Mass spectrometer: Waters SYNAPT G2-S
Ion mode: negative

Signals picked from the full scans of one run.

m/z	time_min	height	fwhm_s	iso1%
186.930	3.38	3.3e2	56	-
656.885	3.38	2.8e2	168	-
178.950	3.44	2.4e2	61	-
527.820	3.44	2.3e2	28	-
771.394	3.44	2.2e2	48	-
309.102	3.44	2.0e2	31	-
181.087	3.44	1.7e2	33	-
121.030	3.52	7.2e2	20	-
138.020	3.57	6.8e2	13	-
255.114	3.57	3.7e2	21	-
196.025	3.57	2.2e2	36	-
236.870	3.57	1.9e2	43	-
478.848	3.57	1.9e2	84	-
492.807	3.57	1.5e2	68	-
226.877	3.57	1.2e2	31	-
389.033	3.65	6.7e2	20	-
325.184	3.65	1.9e2	40	-
709.358	3.65	1.3e2	33	-
536.885	3.65	1.2e2	33	-
427.860	3.71	2.8e2	99	-
237.909	3.71	2.5e2	43	-
164.927	3.71	2.4e2	120	-
148.899	3.71	2.1e2	59	-
372.903	3.71	1.5e2	36	-
329.872	3.79	4.3e2	43	-
146.939	3.79	4.3e2	23	-
421.811	3.79	1.9e2	40	-
466.852	3.79	1.8e2	43	-
100.925	3.79	1.6e2	36	-
341.868	3.79	1.3e2	28	-
328.905	3.85	2.9e2	76	-
507.875	3.85	2.9e2	36	-
117.936	3.85	2.5e2	199	-
233.931	3.85	2.5e2	71	-
170.046	3.85	1.4e2	71	-
392.124	3.90	2.4e2	51	-
534.843	3.90	1.8e2	140	-
226.965	3.90	1.7e2	36	-
424.818	3.98	2.8e2	96	-
245.896	3.98	2.5e2	156	-
468.899	3.98	2.1e2	96	-
269.213	3.98	1.9e2	33	-
351.055	4.04	6.8e2	16	-
385.188	4.04	3.6e2	25	-
290.886	4.04	3.4e2	64	-
356.830	4.04	2.9e2	76	-
102.948	4.04	2.8e2	137	-
802.565	4.04	2.0e2	41	-
254.927	4.12	5.5e2	23	-
274.886	4.12	5.4e2	152	-
240.902	4.12	3.6e2	56	-
102.956	4.12	2.9e2	155	-
249.964	4.12	2.5e2	97	-
330.878	4.12	2.1e2	28	-
404.843	4.12	1.2e2	41	-
171.103	4.18	7.4e2	25	-
365.887	4.18	7.3e2	97	-
433.876	4.18	2.8e2	168	-
307.889	4.18	2.4e2	33	-
359.872	4.18	1.8e2	44	-
379.858	4.18	1.6e2	44	-
285.908	4.18	1.6e2	40	-
715.367	4.18	1.6e2	56	-
439.822	4.18	1.6e2	28	-
118.933	4.18	1.5e2	59	-
627.784	4.18	1.4e2	40	-
287.889	4.18	1.3e2	36	-
342.873	4.26	4.3e2	120	-
601.823	4.26	3.6e2	25	-
265.828	4.26	2.9e2	44	-
391.844	4.26	2.1e2	68	-
186.114	4.31	6.2e2	12	-
475.838	4.31	5.2e2	104	-
161.925	4.31	3.4e2	20	-
410.860	4.31	2.8e2	64	-
604.876	4.31	1.8e2	48	-
178.976	4.31	1.4e2	25	-
407.853	4.37	6.1e2	41	-
150.915	4.37	4.5e2	76	-
466.854	4.37	2.2e2	36	-
107.050	4.37	1.8e2	44	-
514.285	4.45	4.6e2	20	-
397.860	4.51	8.4e2	132	32
520.911	4.51	7.8e2	233	-
543.826	4.51	3.3e2	196	-
529.794	4.51	2.3e2	49	-
279.858	4.51	2.1e2	61	-
258.916	4.51	1.9e2	68	-
571.290	4.51	1.7e2	61	-
317.881	4.59	6.2e2	109	-
465.848	4.59	4.2e2	48	-
443.866	4.59	3.8e2	145	-
158.978	4.59	2.6e2	104	-
326.903	4.59	2.5e2	119	-
701.350	4.59	1.9e2	31	-
339.867	4.64	7.2e2	28	-
304.914	4.64	4.1e2	240	-
261.849	4.64	3.3e2	35	-
533.835	4.64	3.2e2	179	-
268.868	4.64	3.0e2	191	-
237.907	4.64	2.8e2	120	-
272.882	4.64	2.5e2	68	-
164.894	4.64	1.6e2	23	-
166.910	4.72	3.8e2	80	-
163.941	4.72	3.3e2	184	-
143.935	4.72	2.5e2	96	-
206.973	4.72	2.0e2	76	-
113.988	4.72	1.8e2	24	-
243.946	4.72	1.6e2	48	-
146.937	4.78	4.3e2	92	-
206.898	4.78	3.2e2	188	-
335.890	4.78	2.0e2	48	-
102.948	4.78	2.0e2	80	-
826.488	4.78	1.5e2	28	-
339.912	4.78	1.3e2	20	-
171.103	4.84	6.2e2	23	-
178.050	4.84	5.0e2	16	-
354.156	4.84	4.8e2	31	-
233.930	4.84	2.7e2	44	-
129.976	4.84	2.5e2	208	-
200.881	4.84	2.3e2	92	-
244.881	4.84	1.8e2	68	-
718.857	4.84	1.2e2	44	-
153.032	4.92	6.5e2	16	-
371.903	4.92	4.9e2	52	-
240.910	4.92	3.6e2	104	-
650.870	4.92	2.6e2	123	-
180.912	4.92	1.8e2	36	-
240.871	4.92	1.8e2	16	-
714.509	4.92	1.3e2	36	-
446.907	4.97	5.3e2	84	-
424.817	4.97	3.2e2	25	-
325.185	4.97	3.0e2	72	-
148.900	4.97	2.9e2	63	-
475.844	4.97	2.6e2	25	-
459.832	4.97	2.3e2	40	-
262.858	5.05	2.2e2	52	-
322.908	5.05	2.0e2	56	-
683.340	5.05	1.8e2	52	-
669.363	5.05	1.3e2	40	-
582.882	5.11	3.0e2	140	-
118.966	5.11	2.1e2	36	-
182.954	5.11	1.6e2	31	-
491.804	5.11	1.4e2	31	-
375.878	5.19	4.5e2	108	-
420.842	5.19	3.2e2	95	-
178.950	5.19	2.4e2	44	-
427.859	5.19	1.8e2	56	-
336.857	5.19	1.6e2	36	-
161.894	5.19	1.5e2	68	-
588.899	5.25	5.6e2	168	-
102.971	5.25	2.4e2	43	-
391.846	5.25	2.0e2	23	-
478.849	5.25	1.4e2	44	-
241.896	5.25	1.3e2	36	-
352.855	5.30	4.7e2	20	-
205.937	5.30	3.7e2	16	-
291.883	5.30	3.6e2	87	-
323.855	5.30	2.4e2	132	-
241.905	5.30	2.2e2	56	-
237.908	5.30	2.1e2	48	-
267.900	5.30	1.3e2	23	-
263.104	5.38	3.2e2	36	-
164.927	5.38	2.0e2	31	-
207.931	5.44	6.6e2	191	-
167.918	5.44	5.1e2	168	-
190.929	5.44	4.4e2	16	-
244.883	5.44	3.4e2	28	-
439.888	5.44	2.7e2	44	-
255.113	5.44	2.7e2	25	-
307.889	5.44	2.2e2	31	-
468.896	5.44	1.8e2	36	-
271.875	5.52	5.2e2	23	-
159.894	5.52	2.5e2	199	-
359.871	5.52	2.1e2	35	-
156.895	5.52	2.1e2	128	-
311.169	5.52	1.6e2	35	-
407.849	5.57	5.4e2	127	-
297.901	5.57	3.4e2	84	-
821.420	5.57	2.5e2	36	-
193.918	5.57	1.8e2	48	-
254.918	5.57	1.5e2	35	-
329.872	5.65	3.7e2	41	-
146.923	5.65	1.6e2	76	-
263.877	5.71	2.2e2	36	-
211.908	5.77	3.7e2	92	-
753.385	5.85	8.3e2	45	52
396.892	5.85	4.0e2	28	-
690.364	5.85	3.3e2	60	-
335.891	5.85	2.2e2	48	-
715.365	5.91	5.4e2	35	-
626.333	5.91	4.7e2	62	-
829.587	5.91	3.8e2	21	-
771.392	5.91	3.7e2	28	-
162.893	5.91	3.5e2	176	-
844.426	5.91	2.4e2	28	-
844.500	5.99	8.1e2	42	-
669.364	5.99	7.5e2	28	42
807.393	5.99	6.5e2	25	75
846.513	5.99	6.0e2	42	-
751.367	5.99	4.7e2	50	-
714.357	5.99	3.8e2	48	-
181.974	5.99	3.7e2	32	-
834.480	5.99	3.6e2	28	-
793.379	5.99	3.6e2	65	-
711.373	5.99	3.5e2	17	-
150.002	5.99	3.3e2	36	-
594.342	5.99	3.3e2	53	-
670.339	5.99	3.1e2	20	-
682.352	5.99	3.0e2	32	-
700.344	5.99	2.7e2	36	-
630.305	5.99	2.7e2	52	-
767.356	5.99	2.6e2	21	-
780.402	5.99	2.5e2	33	-
843.409	5.99	2.3e2	48	-
768.450	5.99	2.1e2	20	-
749.386	6.04	7.7e2	37	77
741.381	6.04	7.6e2	20	-
664.348	6.04	6.9e2	32	-
769.379	6.04	6.7e2	32	-
802.490	6.04	6.6e2	119	71
709.356	6.04	6.4e2	25	-
704.381	6.04	5.0e2	45	-
842.476	6.04	4.8e2	57	-
547.288	6.04	3.8e2	21	-
692.378	6.04	3.8e2	37	-
830.448	6.04	3.4e2	15	-
146.937	6.04	3.4e2	32	-
794.420	6.04	3.4e2	40	-
820.502	6.04	3.3e2	40	-
732.374	6.12	7.8e2	45	42
746.390	6.12	7.0e2	42	-
772.405	6.12	6.4e2	40	-
660.352	6.12	5.1e2	37	-
810.494	6.12	4.4e2	28	-
702.398	6.12	3.1e2	33	-
846.450	6.12	2.4e2	37	-
814.528	6.18	7.8e2	37	-
832.542	6.18	7.6e2	42	-
816.537	6.18	5.7e2	25	-
784.501	6.18	5.5e2	42	-
652.346	6.18	5.3e2	42	-
840.470	6.18	4.1e2	28	47
770.501	6.18	4.1e2	33	-
213.013	6.18	4.1e2	40	-
835.420	6.18	3.8e2	37	-
666.362	6.18	3.1e2	57	-
651.374	6.18	3.1e2	15	-
284.269	6.18	2.8e2	35	-
848.424	6.18	2.7e2	33	-
742.433	6.18	2.5e2	33	-
812.435	6.24	7.1e2	45	50
789.421	6.24	4.9e2	45	79
255.114	6.24	4.7e2	29	-
842.553	6.24	4.6e2	29	-
806.581	6.24	4.4e2	20	-
849.478	6.32	7.5e2	44	-
798.529	6.32	7.2e2	61	-
778.505	6.32	5.9e2	32	78
794.501	6.32	5.7e2	54	-
350.160	6.32	5.3e2	17	-
822.531	6.32	4.6e2	61	-
797.516	6.32	4.2e2	98	-
759.507	6.32	4.2e2	50	-
700.391	6.32	3.1e2	29	-
840.541	6.32	3.1e2	32	-
754.503	6.32	2.7e2	17	-
722.393	6.32	2.7e2	37	-
782.534	6.38	7.7e2	83	-
772.516	6.38	7.6e2	52	-
343.064	6.38	6.2e2	20	-
258.085	6.38	4.8e2	54	-
688.492	6.38	4.7e2	20	-
740.413	6.38	3.0e2	52	-
846.551	6.38	2.5e2	29	-
824.473	6.46	7.0e2	49	-
786.507	6.46	6.4e2	52	-
818.571	6.46	6.3e2	45	-
849.512	6.46	5.4e2	54	-
685.361	6.46	4.0e2	53	69
825.498	6.46	2.5e2	37	-
778.560	6.52	7.7e2	54	51
834.616	6.52	6.0e2	57	-
678.364	6.52	4.6e2	57	-
815.558	6.52	4.6e2	32	-
813.525	6.52	4.2e2	20	-
646.334	6.52	2.7e2	29	-
773.522	6.60	5.9e2	41	-
525.304	6.60	4.9e2	82	-
639.343	6.60	4.9e2	20	-
840.505	6.60	4.5e2	54	-
756.557	6.60	4.4e2	37	-
816.549	6.60	4.2e2	57	-
840.460	6.60	3.3e2	41	-
279.234	6.60	3.2e2	29	-
771.571	6.66	7.2e2	24	-
847.530	6.66	6.4e2	29	-
842.519	6.66	6.3e2	86	-
728.527	6.66	4.8e2	99	-
644.320	6.66	3.5e2	62	-
621.327	6.72	4.7e2	37	-
845.521	6.72	4.3e2	54	-
805.521	6.72	3.9e2	49	-
796.519	6.80	6.9e2	37	-
781.489	6.80	6.2e2	54	-
379.124	6.80	5.9e2	42	-
815.504	6.80	5.7e2	54	-
758.499	6.80	5.6e2	78	-
750.439	6.80	5.2e2	29	-
676.348	6.80	4.5e2	62	-
722.514	6.80	4.3e2	61	-
820.532	6.80	3.8e2	32	-
221.119	6.86	8.2e2	66	-
780.522	6.86	7.1e2	86	-
814.490	6.86	3.4e2	57	-
355.159	6.94	3.7e2	44	-
804.521	7.00	7.4e2	81	-
358.146	7.00	4.9e2	22	-
827.528	7.00	4.0e2	46	-
384.937	7.00	3.6e2	20	-
795.569	7.08	5.8e2	29	-
816.565	7.08	4.5e2	34	-
274.886	7.08	4.3e2	20	-
776.530	7.08	4.3e2	120	-
241.012	7.08	4.3e2	41	-
622.338	7.14	6.9e2	91	-
805.478	7.14	5.5e2	98	-
746.561	7.14	4.8e2	78	-
303.234	7.14	4.7e2	32	-
209.118	7.14	4.1e2	49	-
194.906	7.20	7.3e2	140	-
718.404	7.20	6.0e2	32	46
794.534	7.20	4.4e2	41	-
846.521	7.20	4.4e2	66	-
807.589	7.20	3.7e2	58	-
763.446	7.28	4.1e2	29	-
393.139	7.28	3.9e2	25	-
842.466	7.34	7.3e2	49	-
696.409	7.34	6.4e2	95	-
786.659	7.34	4.9e2	46	-
485.162	7.34	4.8e2	37	-
645.330	7.34	4.5e2	49	-
731.415	7.34	3.6e2	32	-
467.197	7.42	7.6e2	32	-
703.905	7.42	6.8e2	70	-
789.974	7.42	5.3e2	86	125
634.367	7.42	4.2e2	46	-
682.356	7.42	4.2e2	49	-
699.247	7.48	5.7e2	25	-
745.414	7.48	4.6e2	25	-
291.164	7.48	3.3e2	49	-
643.320	7.56	7.3e2	110	-
737.413	7.56	6.5e2	32	-
797.472	7.56	6.5e2	24	-
693.893	7.56	5.6e2	24	-
652.345	7.56	5.2e2	46	-
795.457	7.56	4.7e2	54	-
711.914	7.56	4.0e2	46	-
772.643	7.62	8.3e2	107	-
787.962	7.62	7.1e2	70	-
798.659	7.62	6.7e2	119	-
764.458	7.62	6.5e2	74	-
785.515	7.62	6.1e2	112	-
741.394	7.62	5.9e2	37	-
772.404	7.62	4.6e2	46	-
699.380	7.62	4.5e2	34	-
715.425	7.62	3.9e2	25	-
804.509	7.68	7.6e2	41	-
686.400	7.68	7.0e2	49	-
704.410	7.68	6.2e2	29	-
696.912	7.68	4.8e2	29	-
690.366	7.68	3.9e2	25	-
687.904	7.68	3.7e2	17	-
739.239	7.68	3.6e2	25	-
826.523	7.76	7.1e2	103	-
760.515	7.76	7.1e2	74	-
625.343	7.76	6.4e2	49	-
373.203	7.76	5.7e2	32	-
756.944	7.76	5.6e2	29	-
585.306	7.76	4.7e2	46	-
808.396	7.76	4.5e2	37	-
693.389	7.82	7.3e2	32	-
118.927	7.82	6.5e2	102	-
758.500	7.82	6.3e2	71	-
480.310	7.82	5.8e2	90	-
699.391	7.82	3.7e2	29	-
773.592	7.90	6.2e2	99	-
625.329	7.90	5.6e2	24	-
732.374	7.90	5.6e2	32	-
718.537	7.90	4.8e2	32	-
744.415	7.90	4.8e2	95	-
635.286	7.96	7.7e2	37	-
750.545	7.96	7.1e2	115	-
769.379	7.96	6.3e2	53	-
714.359	7.96	4.3e2	78	-
848.506	7.96	4.1e2	44	-
785.654	8.04	7.8e2	95	-
708.396	8.04	7.6e2	61	-
726.403	8.04	7.4e2	37	-
771.394	8.04	6.1e2	53	-
